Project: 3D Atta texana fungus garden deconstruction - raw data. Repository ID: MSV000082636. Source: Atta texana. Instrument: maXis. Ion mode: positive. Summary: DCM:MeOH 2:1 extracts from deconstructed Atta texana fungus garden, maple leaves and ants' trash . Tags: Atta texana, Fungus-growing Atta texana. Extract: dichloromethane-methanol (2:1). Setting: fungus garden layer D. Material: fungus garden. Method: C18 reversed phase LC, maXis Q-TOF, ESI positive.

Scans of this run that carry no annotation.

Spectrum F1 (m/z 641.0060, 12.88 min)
major (> 50 %) at m/z 602.0272; 622.0264.
moderate (10–50 %) at m/z 234.8925; 373.9733; 404.8138; 440.7843; 463.7896; 466.1221; 471.0386; 496.1140; 505.7732; 520.0119; 552.8461; 578.9734; 641.0001.

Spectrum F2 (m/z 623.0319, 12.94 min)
major (> 50 %) at m/z 540.0058; 623.0317.
moderate (10–50 %) at m/z 331.9529; 393.9688; 413.9762; 415.9722; 455.9883; 475.9939; 477.9885; 541.0073; 558.0162.
minor (≤ 10 %) at m/z 125.9889; 287.9465; 289.9414; 290.9273; 291.9391; 311.9448; 329.9582; 333.9456; 351.9579; 353.9555; 373.9630; 395.9656; 411.9799; 457.9832; 478.9876; 559.0206.

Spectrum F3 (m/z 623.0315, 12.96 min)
major (> 50 %) at m/z 540.0048; 623.0316.
moderate (10–50 %) at m/z 331.9524; 393.9693; 413.9755; 415.9709; 455.9853; 475.9924; 477.9882; 541.0073; 558.0156.
minor (≤ 10 %) at m/z 269.9355; 287.9468; 289.9431; 290.9257; 291.9366; 329.9576; 333.9477; 351.9592; 353.9547; 373.9616; 395.9667; 457.9829; 478.9895.

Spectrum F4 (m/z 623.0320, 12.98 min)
major (> 50 %) at m/z 540.0050; 623.0323.
moderate (10–50 %) at m/z 331.9530; 393.9689; 413.9753; 415.9723; 455.9863; 475.9928; 477.9884; 541.0087; 558.0175.
minor (≤ 10 %) at m/z 269.9353; 287.9477; 289.9422; 290.9258; 291.9367; 311.9453; 329.9555; 333.9508; 349.9610; 351.9605; 353.9536; 373.9633; 391.9751; 395.9643; 457.9810; 478.9840; 559.0211.

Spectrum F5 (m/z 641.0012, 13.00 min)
major (> 50 %) at m/z 602.0237.
moderate (10–50 %) at m/z 286.9295; 303.0554; 320.9968; 336.9384; 452.9825; 455.9761; 456.8326; 456.9631; 477.7462; 559.7521; 582.0198; 583.0059; 603.0247; 604.0190; 622.0280.

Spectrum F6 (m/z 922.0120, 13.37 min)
major (> 50 %) at m/z 922.0179.
moderate (10–50 %) at m/z 622.0397.
minor (≤ 10 %) at m/z 288.9628; 294.0712; 299.1040; 301.0747; 324.9033; 533.4323; 644.0198; 645.9048; 789.9956.

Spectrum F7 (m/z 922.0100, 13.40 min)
major (> 50 %) at m/z 922.0120.
moderate (10–50 %) at m/z 622.0242.
minor (≤ 10 %) at m/z 156.0070; 185.0420; 204.1015; 477.8897; 500.7361; 565.9761; 642.7699; 642.9055; 790.9045.

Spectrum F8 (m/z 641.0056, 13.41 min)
major (> 50 %) at m/z 602.0311; 603.0259.
moderate (10–50 %) at m/z 262.1519; 353.9539; 390.9235; 443.0195; 468.9970; 536.8935; 582.0173; 622.0261.

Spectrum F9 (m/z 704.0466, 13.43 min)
major (> 50 %) at m/z 644.0103.
moderate (10–50 %) at m/z 602.0313.
minor (≤ 10 %) at m/z 201.0209; 300.0587; 307.1774; 346.9616; 392.7000; 403.1595; 434.9180; 436.2262; 515.3815; 524.8503; 589.7258; 622.0255; 645.0162; 646.0218.

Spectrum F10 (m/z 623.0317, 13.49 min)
major (> 50 %) at m/z 540.0062; 623.0328.
moderate (10–50 %) at m/z 331.9530; 393.9697; 413.9768; 415.9725; 455.9879; 475.9936; 477.9897; 541.0080; 558.0172.
minor (≤ 10 %) at m/z 269.9355; 287.9467; 289.9419; 290.9258; 291.9364; 309.9502; 329.9573; 333.9490; 351.9585; 353.9546; 373.9633; 395.9647; 457.9821; 478.9868; 559.0174.

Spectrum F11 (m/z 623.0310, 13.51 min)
major (> 50 %) at m/z 540.0056; 623.0322.
moderate (10–50 %) at m/z 331.9529; 393.9699; 413.9758; 415.9723; 455.9856; 475.9929; 477.9892; 541.0087; 558.0161.
minor (≤ 10 %) at m/z 269.9355; 274.9316; 287.9457; 289.9412; 290.9265; 291.9375; 309.9506; 311.9432; 329.9564; 351.9571; 353.9536; 373.9631; 395.9673; 457.9817; 478.9908; 559.0212.

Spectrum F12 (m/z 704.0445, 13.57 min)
major (> 50 %) at m/z 644.0107.
moderate (10–50 %) at m/z 602.0240.
minor (≤ 10 %) at m/z 161.0179; 393.9651; 403.8137; 464.8821; 489.1245; 514.6737; 644.9924; 646.0166; 675.9600; 685.9520.

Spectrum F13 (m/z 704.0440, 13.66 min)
major (> 50 %) at m/z 644.0080.
moderate (10–50 %) at m/z 602.0287; 645.0118.
minor (≤ 10 %) at m/z 460.9340; 589.8378; 603.0291; 604.8140; 607.2612; 622.0320; 643.9109; 644.1153.

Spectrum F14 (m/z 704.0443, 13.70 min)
major (> 50 %) at m/z 644.0055.
moderate (10–50 %) at m/z 602.0210.
minor (≤ 10 %) at m/z 201.9775; 343.2204; 365.9760; 373.9588; 375.2097; 399.4510; 407.8966; 517.9274; 563.0377; 582.0241; 622.0325; 639.9687; 645.0151.

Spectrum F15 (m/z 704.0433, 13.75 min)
major (> 50 %) at m/z 644.0122.
moderate (10–50 %) at m/z 602.0285.
minor (≤ 10 %) at m/z 131.0564; 299.8770; 332.0060; 364.9549; 399.8798; 518.0055; 622.0297; 645.0134; 659.9686; 685.9622.

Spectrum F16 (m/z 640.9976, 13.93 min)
major (> 50 %) at m/z 602.0238; 603.0223.
moderate (10–50 %) at m/z 290.0078; 359.2507; 426.9645; 496.0674; 518.0056; 540.9301; 567.9250; 583.2852.
